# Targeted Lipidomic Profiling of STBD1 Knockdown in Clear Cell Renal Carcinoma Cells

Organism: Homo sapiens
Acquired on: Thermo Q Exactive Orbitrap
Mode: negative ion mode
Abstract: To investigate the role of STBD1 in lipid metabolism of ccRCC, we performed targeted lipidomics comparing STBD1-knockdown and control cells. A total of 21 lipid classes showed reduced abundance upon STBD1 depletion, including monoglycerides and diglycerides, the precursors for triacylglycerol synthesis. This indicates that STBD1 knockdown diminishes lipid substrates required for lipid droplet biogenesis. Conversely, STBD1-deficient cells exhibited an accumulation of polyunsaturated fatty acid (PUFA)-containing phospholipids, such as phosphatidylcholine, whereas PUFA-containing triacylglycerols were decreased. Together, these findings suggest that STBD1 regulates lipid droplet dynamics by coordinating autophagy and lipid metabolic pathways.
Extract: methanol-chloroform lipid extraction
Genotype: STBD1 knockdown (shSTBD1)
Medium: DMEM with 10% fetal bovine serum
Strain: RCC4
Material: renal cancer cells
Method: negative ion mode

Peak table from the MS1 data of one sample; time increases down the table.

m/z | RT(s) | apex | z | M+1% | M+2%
683.5953 | 739 | 8.2e4 | - | - | -
1197.7846 | 739 | 5.6e4 | - | - | -
780.5834 | 739 | 5.5e4 | 1 | 61 | -
955.6069 | 739 | 3.7e4 | 1 | 93 | -
248.9860 | 739 | 3.3e4 | - | - | -
700.5279 | 739 | 2.9e4 | - | - | -
1061.6508 | 739 | 2.6e4 | - | - | -
294.9532 | 739 | 2.3e4 | - | - | -
1024.6000 | 739 | 2.3e4 | - | - | -
359.2082 | 739 | 2.0e4 | - | - | -
299.9194 | 739 | 1.6e4 | - | - | -
576.8648 | 739 | 1.5e4 | - | - | -
464.8792 | 739 | 1.4e4 | - | - | -
904.6144 | 739 | 1.4e4 | - | - | -
454.9281 | 739 | 1.3e4 | - | - | -
1238.7524 | 740 | 1.1e5 | 1 | 66 | -
933.6922 | 740 | 7.1e4 | 1 | 51 | -
473.3066 | 740 | 4.8e4 | 1 | 43 | -
637.5894 | 740 | 4.0e4 | - | - | -
871.6945 | 740 | 2.8e4 | - | - | -
222.8779 | 740 | 2.6e4 | - | - | -
243.1965 | 740 | 2.0e4 | - | - | -
859.6283 | 740 | 1.7e4 | - | - | -
239.1289 | 740 | 1.6e4 | - | - | -
225.1494 | 740 | 1.5e4 | - | - | -
600.8547 | 740 | 1.4e4 | - | - | -
1092.5899 | 740 | 1.3e4 | - | - | -
692.8535 | 740 | 1.3e4 | - | - | -
966.6482 | 742 | 1.5e5 | 1 | 57 | -
866.5919 | 742 | 1.3e5 | 1 | 47 | -
784.6676 | 742 | 9.3e4 | - | - | -
888.6317 | 742 | 8.7e4 | 1 | 47 | -
727.6213 | 742 | 6.3e4 | - | - | -
806.5960 | 742 | 4.1e4 | 1 | 46 | -
825.6186 | 742 | 3.4e4 | - | - | -
243.9530 | 742 | 3.3e4 | - | - | -
400.9096 | 742 | 2.3e4 | - | - | -
860.8479 | 742 | 1.7e4 | - | - | -
213.0767 | 742 | 1.6e4 | - | - | -
662.8310 | 742 | 1.6e4 | - | - | -
574.8498 | 742 | 1.6e4 | - | - | -
673.8760 | 742 | 1.4e4 | - | - | -
891.6677 | 742 | 1.4e4 | - | - | -
257.2124 | 742 | 1.2e4 | - | - | -
791.6020 | 742 | 1.2e4 | - | - | -
710.6324 | 744 | 1.5e5 | 1 | 51 | -
700.6023 | 744 | 1.1e5 | 1 | 53 | 36
341.2701 | 744 | 1.5e4 | - | - | -
634.8907 | 744 | 1.5e4 | - | - | -
289.1297 | 744 | 1.4e4 | - | - | -
394.8915 | 744 | 1.3e4 | - | - | -
643.8513 | 744 | 1.3e4 | - | - | -
692.6208 | 745 | 1.1e5 | 1 | 45 | -
682.5925 | 745 | 7.2e4 | - | - | -
848.6186 | 745 | 5.5e4 | - | - | -
709.6112 | 745 | 4.9e4 | - | - | -
730.6133 | 745 | 4.4e4 | 1 | 48 | -
740.6418 | 745 | 3.9e4 | 1 | 46 | -
502.8503 | 745 | 2.4e4 | - | - | -
882.7054 | 745 | 1.7e4 | - | - | -
726.5423 | 745 | 1.4e4 | - | - | -
695.5954 | 747 | 1.6e5 | 1 | 54 | -
792.5823 | 747 | 9.9e4 | 1 | 62 | -
714.5238 | 747 | 7.6e4 | 1 | 39 | -
936.6772 | 747 | 7.4e4 | 1 | 53 | 31
712.5259 | 747 | 5.9e4 | - | - | -
885.6797 | 747 | 3.7e4 | - | - | -
1004.6631 | 747 | 2.5e4 | - | - | -
850.6303 | 747 | 1.9e4 | - | - | -
982.6682 | 747 | 1.8e4 | - | - | -
229.1808 | 747 | 1.3e4 | - | - | -
605.8890 | 749 | 2.1e4 | - | - | -
638.8253 | 749 | 2.1e4 | - | - | -
390.9024 | 749 | 1.5e4 | - | - | -
902.6059 | 749 | 1.5e4 | - | - | -
575.8641 | 749 | 1.4e4 | - | - | -
652.5896 | 750 | 1.3e5 | 1 | 45 | -
642.5609 | 750 | 1.1e5 | 1 | 37 | 27
730.8217 | 750 | 1.4e4 | - | - | -
532.8666 | 750 | 1.2e4 | - | - | -
1044.7579 | 752 | 1.6e5 | 1 | 55 | 24
859.6611 | 752 | 1.6e5 | 1 | 61 | 17
864.6717 | 752 | 1.2e5 | 1 | 67 | 53
956.6518 | 752 | 7.7e4 | 1 | 61 | 33
978.6483 | 752 | 7.1e4 | 1 | 50 | -
942.6866 | 752 | 6.4e4 | - | - | -
878.5930 | 752 | 5.1e4 | - | - | -
812.6191 | 752 | 4.4e4 | 1 | 55 | -
1034.7291 | 752 | 3.9e4 | - | - | -
1112.7454 | 752 | 3.8e4 | 1 | 85 | -
730.5769 | 752 | 3.6e4 | 1 | 61 | -
900.6320 | 752 | 3.3e4 | - | - | -
796.6672 | 752 | 3.3e4 | - | - | -
880.6047 | 752 | 2.0e4 | - | - | -
257.8192 | 752 | 1.7e4 | - | - | -
526.8544 | 752 | 1.4e4 | - | - | -
882.5378 | 752 | 1.3e4 | - | - | -
950.5257 | 752 | 1.2e4 | - | - | -
824.5801 | 753 | 1.0e5 | 1 | 57 | -
892.5671 | 753 | 5.8e4 | 1 | 47 | -
876.5937 | 753 | 4.7e4 | - | - | -
694.5918 | 753 | 4.6e4 | - | - | -
786.6021 | 753 | 4.2e4 | 1 | 43 | -
704.6231 | 753 | 4.0e4 | 1 | 55 | -
960.5531 | 753 | 3.0e4 | 1 | 50 | -
814.5518 | 753 | 2.6e4 | - | - | -
1028.5414 | 753 | 1.9e4 | - | - | -
774.8011 | 753 | 1.3e4 | - | - | -
714.6262 | 755 | 2.9e4 | - | - | -
698.7990 | 755 | 1.4e4 | - | - | -
1096.5281 | 755 | 1.4e4 | - | - | -
1035.7322 | 757 | 1.2e5 | 1 | 62 | 24
1144.6883 | 757 | 9.8e4 | 1 | 58 | 52
1290.6912 | 757 | 8.0e4 | 1 | 61 | -
1132.7187 | 757 | 5.7e4 | 1 | 72 | -
1103.7148 | 757 | 5.2e4 | 1 | 43 | -
1212.6771 | 757 | 4.2e4 | 1 | 97 | -
1170.6855 | 757 | 3.6e4 | - | - | -
1280.6627 | 757 | 3.0e4 | 1 | 110 | -
248.9854 | 757 | 2.9e4 | - | - | -
1052.6628 | 757 | 2.6e4 | - | - | -
1238.6732 | 757 | 2.3e4 | - | - | -
1185.6461 | 757 | 2.2e4 | - | - | -
1359.6810 | 757 | 2.1e4 | - | - | -
1068.6705 | 757 | 2.0e4 | - | - | -
225.1131 | 757 | 2.0e4 | - | - | -
471.3332 | 757 | 1.5e4 | - | - | -
332.9223 | 757 | 1.3e4 | - | - | -
668.5766 | 758 | 1.2e5 | - | - | -
643.5335 | 758 | 9.6e4 | - | - | -
860.6406 | 758 | 1.4e4 | - | - | -
227.0924 | 758 | 1.3e4 | - | - | -
846.6215 | 758 | 1.3e4 | - | - | -
669.5495 | 760 | 3.2e4 | - | - | -
231.8711 | 760 | 1.7e4 | - | - | -
899.6576 | 760 | 1.5e4 | - | - | -
473.2832 | 762 | 8.9e4 | - | - | -
1250.7974 | 762 | 7.2e4 | 1 | 68 | -
1172.7815 | 762 | 5.1e4 | 1 | 63 | 48
732.5917 | 762 | 2.7e4 | 1 | 46 | -
335.8915 | 762 | 1.9e4 | - | - | -
648.8545 | 762 | 1.9e4 | - | - | -
241.9463 | 762 | 1.6e4 | - | - | -
1319.7881 | 762 | 1.5e4 | - | - | -
220.1467 | 762 | 1.4e4 | - | - | -
684.5476 | 763 | 9.0e4 | - | - | -
782.6083 | 763 | 7.1e4 | 1 | 48 | -
826.5953 | 763 | 6.1e4 | 1 | 43 | -
675.5165 | 763 | 6.1e4 | 1 | 49 | 41
239.9029 | 763 | 4.3e4 | - | - | -
886.7109 | 763 | 2.8e4 | - | - | -
894.5817 | 763 | 2.7e4 | 1 | 37 | -
940.6261 | 763 | 2.0e4 | 1 | 56 | -
896.6294 | 763 | 2.0e4 | - | - | -
776.8155 | 763 | 1.8e4 | - | - | -
850.5953 | 763 | 1.8e4 | - | - | -
435.8945 | 763 | 1.6e4 | - | - | -
962.5657 | 763 | 1.5e4 | - | - | -
930.5976 | 763 | 1.5e4 | - | - | -
1166.5738 | 763 | 1.5e4 | - | - | -
1191.7830 | 763 | 1.4e4 | - | - | -
674.5185 | 763 | 1.4e4 | - | - | -
275.8798 | 763 | 1.4e4 | - | - | -
227.8941 | 763 | 1.3e4 | - | - | -
299.9609 | 763 | 1.3e4 | - | - | -
370.8869 | 763 | 1.3e4 | - | - | -
753.5329 | 763 | 1.2e4 | - | - | -
702.5344 | 765 | 3.7e4 | 1 | 38 | -
816.5711 | 765 | 1.7e4 | - | - | -
205.9880 | 765 | 1.4e4 | - | - | -
872.6809 | 766 | 4.8e4 | - | - | -
265.8510 | 766 | 1.7e4 | - | - | -
325.8625 | 766 | 1.7e4 | - | - | -
734.4978 | 766 | 1.5e4 | - | - | -
952.5796 | 766 | 1.3e4 | - | - | -
711.5600 | 768 | 1.5e5 | 1 | 42 | 10
874.6421 | 768 | 9.0e4 | 1 | 47 | 14
710.5635 | 768 | 3.8e4 | - | - | -
701.5322 | 768 | 3.8e4 | - | - | -
862.6541 | 768 | 3.5e4 | 1 | 33 | -
862.7022 | 768 | 3.0e4 | - | - | -
215.8683 | 768 | 2.6e4 | - | - | -
737.5761 | 768 | 1.5e4 | - | - | -
694.7859 | 768 | 1.3e4 | - | - | -
700.5318 | 768 | 1.2e4 | - | - | -
680.6206 | 770 | 1.5e5 | 1 | 41 | -
995.6667 | 770 | 1.5e5 | 1 | 51 | -
870.7048 | 770 | 1.0e5 | 1 | 61 | -
670.5921 | 770 | 1.0e5 | 1 | 60 | 34
1063.6536 | 770 | 9.4e4 | 1 | 46 | 16
219.8452 | 770 | 6.3e4 | - | - | -
1131.6418 | 770 | 4.3e4 | 1 | 63 | -
982.6746 | 770 | 4.2e4 | - | - | -
439.8889 | 770 | 3.5e4 | - | - | -
1053.6254 | 770 | 2.8e4 | 1 | 56 | 42
986.6412 | 770 | 2.7e4 | - | - | -
919.6505 | 770 | 2.6e4 | - | - | -
1267.6146 | 770 | 2.5e4 | - | - | -
229.9204 | 770 | 2.5e4 | - | - | -
918.6554 | 770 | 2.4e4 | - | - | -
938.6898 | 770 | 2.3e4 | - | - | -
825.7648 | 770 | 2.3e4 | - | - | -
850.7842 | 770 | 2.3e4 | - | - | -
1189.5993 | 770 | 2.1e4 | - | - | -
941.7055 | 770 | 1.9e4 | - | - | -
851.6639 | 770 | 1.7e4 | - | - | -
217.8654 | 770 | 1.7e4 | - | - | -
1200.6313 | 770 | 1.6e4 | - | - | -
1257.5857 | 770 | 1.5e4 | - | - | -
307.8520 | 770 | 1.4e4 | - | - | -
1121.6128 | 771 | 2.1e4 | 1 | 56 | -
1050.6633 | 771 | 1.9e4 | - | - | -
315.8337 | 771 | 1.8e4 | - | - | -
205.8394 | 771 | 1.5e4 | - | - | -
964.7024 | 771 | 1.4e4 | - | - | -
328.9042 | 771 | 1.4e4 | - | - | -
328.1689 | 771 | 1.3e4 | - | - | -
643.8514 | 771 | 1.3e4 | - | - | -
222.8780 | 771 | 1.3e4 | - | - | -
834.6605 | 773 | 1.2e5 | - | - | -
1046.7731 | 773 | 3.8e4 | - | - | -
956.6584 | 773 | 2.8e4 | - | - | -
279.8568 | 773 | 1.9e4 | - | - | -
231.9175 | 773 | 1.6e4 | - | - | -
255.8222 | 773 | 1.5e4 | - | - | -
912.6761 | 775 | 6.4e4 | - | - | -
248.9866 | 775 | 3.6e4 | - | - | -
784.6221 | 775 | 3.4e4 | 1 | 43 | -
916.6922 | 775 | 3.2e4 | - | - | -
824.7703 | 775 | 3.1e4 | - | - | -
1057.7492 | 775 | 2.7e4 | - | - | -
786.8439 | 775 | 2.6e4 | - | - | -
647.4663 | 775 | 2.3e4 | - | - | -
983.6773 | 775 | 2.1e4 | - | - | -
888.6702 | 776 | 1.3e5 | 1 | 55 | 20
791.5370 | 776 | 1.2e5 | - | - | -
754.6572 | 776 | 9.3e4 | - | - | -
771.6402 | 776 | 9.0e4 | - | - | -
744.6301 | 776 | 7.2e4 | - | - | -
1199.6285 | 776 | 4.4e4 | - | - | -
730.6479 | 776 | 4.4e4 | - | - | -
570.8374 | 776 | 3.4e4 | - | - | -
1083.7647 | 776 | 3.3e4 | - | - | -
781.5083 | 778 | 1.5e5 | - | - | -
731.6294 | 778 | 1.2e5 | 1 | 63 | -
676.6252 | 778 | 1.0e5 | - | - | -
718.6164 | 778 | 8.0e4 | - | - | -
899.6967 | 778 | 6.8e4 | - | - | -
285.2072 | 778 | 5.3e4 | - | - | -
702.8721 | 778 | 4.6e4 | - | - | -
782.8320 | 778 | 3.4e4 | - | - | -
264.0303 | 778 | 3.2e4 | - | - | -
589.9010 | 778 | 3.0e4 | - | - | -
473.2827 | 780 | 1.3e5 | 1 | 28 | -
962.6084 | 780 | 6.2e4 | - | - | -
249.9704 | 780 | 5.6e4 | - | - | -
1030.5975 | 780 | 3.3e4 | - | - | -
421.2267 | 780 | 3.1e4 | - | - | -
680.6197 | 781 | 1.1e5 | - | - | -
1031.5973 | 781 | 4.6e4 | - | - | -
468.8971 | 781 | 4.1e4 | - | - | -
640.8410 | 781 | 4.1e4 | - | - | -
333.9385 | 781 | 4.0e4 | - | - | -
226.9658 | 781 | 2.8e4 | - | - | -
238.8914 | 781 | 2.7e4 | - | - | -
227.1650 | 781 | 2.4e4 | - | - | -
941.6638 | 783 | 1.5e5 | - | - | -
514.8938 | 783 | 1.3e5 | - | - | -
236.1052 | 783 | 1.1e5 | - | - | -
1023.5946 | 783 | 1.0e5 | 1 | 79 | -
956.6096 | 783 | 9.9e4 | - | - | -
620.5993 | 783 | 9.6e4 | - | - | -
940.6488 | 783 | 9.6e4 | - | - | -
368.8896 | 783 | 7.6e4 | - | - | -
362.9410 | 783 | 6.9e4 | - | - | -
203.0597 | 783 | 6.9e4 | - | - | -
221.1544 | 783 | 6.5e4 | - | - | -
908.6555 | 783 | 6.3e4 | - | - | -
1008.6375 | 783 | 6.2e4 | - | - | -
648.6240 | 783 | 5.6e4 | - | - | -
366.8748 | 783 | 4.2e4 | - | - | -
338.1977 | 783 | 3.8e4 | - | - | -
255.1966 | 783 | 3.4e4 | - | - | -
206.9421 | 783 | 2.2e4 | - | - | -
708.6078 | 784 | 7.6e4 | - | - | -
300.9023 | 784 | 5.9e4 | - | - | -
436.8775 | 784 | 5.7e4 | - | - | -
945.5767 | 784 | 5.6e4 | - | - | -
940.7017 | 784 | 5.0e4 | - | - | -
402.8852 | 784 | 4.5e4 | - | - | -
735.6264 | 784 | 4.0e4 | - | - | -
304.9144 | 784 | 3.9e4 | - | - | -
202.9392 | 784 | 3.6e4 | - | - | -
604.8723 | 784 | 3.4e4 | - | - | -
536.8843 | 784 | 3.3e4 | - | - | -
232.9146 | 784 | 3.1e4 | - | - | -
936.5942 | 786 | 7.7e4 | 1 | 59 | -
1004.5795 | 786 | 4.7e4 | - | - | -
247.1186 | 786 | 3.6e4 | - | - | -
850.6320 | 788 | 1.1e5 | 1 | 74 | -
1032.7574 | 788 | 5.9e4 | - | - | -
918.6204 | 788 | 3.0e4 | - | - | -
695.6302 | 789 | 5.2e4 | - | - | -
646.6145 | 789 | 4.8e4 | - | - | -
781.5087 | 789 | 4.3e4 | - | - | -
802.4857 | 789 | 1.4e4 | - | - | -
729.5425 | 791 | 1.3e5 | - | - | -
381.2804 | 791 | 2.5e4 | - | - | -
930.7006 | 791 | 2.3e4 | - | - | -
215.0924 | 791 | 1.5e4 | - | - | -
819.5221 | 791 | 1.5e4 | - | - | -
365.8883 | 791 | 1.4e4 | - | - | -
818.6286 | 791 | 1.3e4 | - | - | -
433.8755 | 791 | 1.2e4 | - | - | -
997.6832 | 793 | 2.7e4 | - | - | -
873.6429 | 793 | 2.6e4 | - | - | -
862.7115 | 794 | 9.0e4 | - | - | -
1065.6693 | 794 | 1.5e4 | - | - | -
512.1673 | 794 | 1.2e4 | - | - | -
207.8366 | 796 | 1.6e4 | - | - | -
325.8627 | 798 | 1.7e4 | - | - | -
698.7995 | 798 | 1.3e4 | - | - | -
335.8914 | 798 | 1.2e4 | - | - | -
874.6910 | 799 | 1.2e5 | - | - | -
1208.8261 | 799 | 6.5e4 | 1 | 63 | -
231.9175 | 799 | 1.5e4 | - | - | -
789.5490 | 799 | 1.4e4 | - | - | -
691.5380 | 799 | 1.3e4 | - | - | -
454.9279 | 799 | 1.2e4 | - | - | -
762.6238 | 801 | 1.3e5 | 1 | 49 | -
952.7073 | 801 | 5.5e4 | - | - | -
648.6298 | 801 | 4.8e4 | - | - | -
772.8031 | 801 | 2.3e4 | - | - | -
998.6905 | 801 | 2.0e4 | - | - | -
860.8483 | 801 | 2.0e4 | - | - | -
566.9026 | 801 | 1.9e4 | - | - | -
370.8870 | 801 | 1.8e4 | - | - | -
501.8625 | 801 | 1.3e4 | - | - | -
1009.7490 | 801 | 1.3e4 | - | - | -
766.7867 | 801 | 1.2e4 | - | - | -
870.7046 | 802 | 1.2e5 | - | - | -
666.5105 | 802 | 1.0e5 | - | - | -
401.9258 | 802 | 3.9e4 | - | - | -
1168.7860 | 802 | 3.1e4 | - | - | -
322.9143 | 802 | 2.3e4 | - | - | -
805.5803 | 802 | 1.8e4 | - | - | -
359.2079 | 802 | 1.7e4 | - | - | -
642.8378 | 802 | 1.6e4 | - | - | -
328.9041 | 802 | 1.4e4 | - | - | -
219.0873 | 802 | 1.4e4 | - | - | -
784.8293 | 802 | 1.4e4 | - | - | -
826.7685 | 802 | 1.4e4 | - | - | -
741.8634 | 802 | 1.3e4 | - | - | -
744.5562 | 802 | 1.2e4 | - | - | -
362.1674 | 802 | 1.2e4 | - | - | -
916.6631 | 804 | 1.5e5 | 1 | 56 | 51
892.6254 | 804 | 1.4e5 | 1 | 53 | -
812.6985 | 804 | 1.2e5 | 1 | 38 | -
702.5408 | 804 | 1.1e5 | 1 | 69 | 109
736.6080 | 804 | 7.9e4 | - | - | -
724.8734 | 804 | 7.6e4 | - | - | -
984.6491 | 804 | 6.0e4 | - | - | -
957.6217 | 804 | 5.9e4 | - | - | -
947.5919 | 804 | 4.2e4 | - | - | -
708.8287 | 804 | 3.5e4 | - | - | -
248.9849 | 804 | 3.4e4 | - | - | -
1052.6362 | 804 | 3.3e4 | - | - | -
906.6327 | 804 | 3.1e4 | - | - | -
776.8157 | 804 | 2.7e4 | - | - | -
396.8915 | 804 | 2.6e4 | - | - | -
673.8759 | 804 | 2.4e4 | - | - | -
937.5652 | 804 | 2.4e4 | - | - | -
672.8602 | 804 | 2.3e4 | - | - | -
265.9510 | 804 | 2.3e4 | - | - | -
854.8306 | 804 | 2.3e4 | - | - | -
908.6332 | 804 | 2.3e4 | - | - | -
217.8654 | 804 | 1.9e4 | - | - | -
558.8120 | 804 | 1.9e4 | - | - | -
730.8223 | 804 | 1.7e4 | - | - | -
626.7996 | 804 | 1.6e4 | - | - | -
844.8030 | 804 | 1.6e4 | - | - | -
624.8667 | 804 | 1.6e4 | - | - | -
220.1466 | 804 | 1.5e4 | - | - | -
643.8511 | 804 | 1.5e4 | - | - | -
634.8903 | 804 | 1.4e4 | - | - | -
492.8218 | 804 | 1.3e4 | - | - | -
372.9023 | 804 | 1.3e4 | - | - | -
712.8394 | 804 | 1.3e4 | - | - | -
354.8493 | 804 | 1.3e4 | - | - | -
352.9117 | 804 | 1.3e4 | - | - | -
760.8417 | 804 | 1.2e4 | - | - | -
808.8361 | 804 | 1.2e4 | - | - | -
225.1495 | 804 | 1.2e4 | - | - | -
504.8651 | 806 | 4.6e4 | - | - | -
738.6635 | 806 | 4.3e4 | 1 | 54 | -
768.6729 | 806 | 2.6e4 | - | - | -
716.8425 | 806 | 2.3e4 | - | - | -
594.8429 | 806 | 2.2e4 | - | - | -
530.8682 | 806 | 2.2e4 | - | - | -
490.8244 | 806 | 1.9e4 | - | - | -
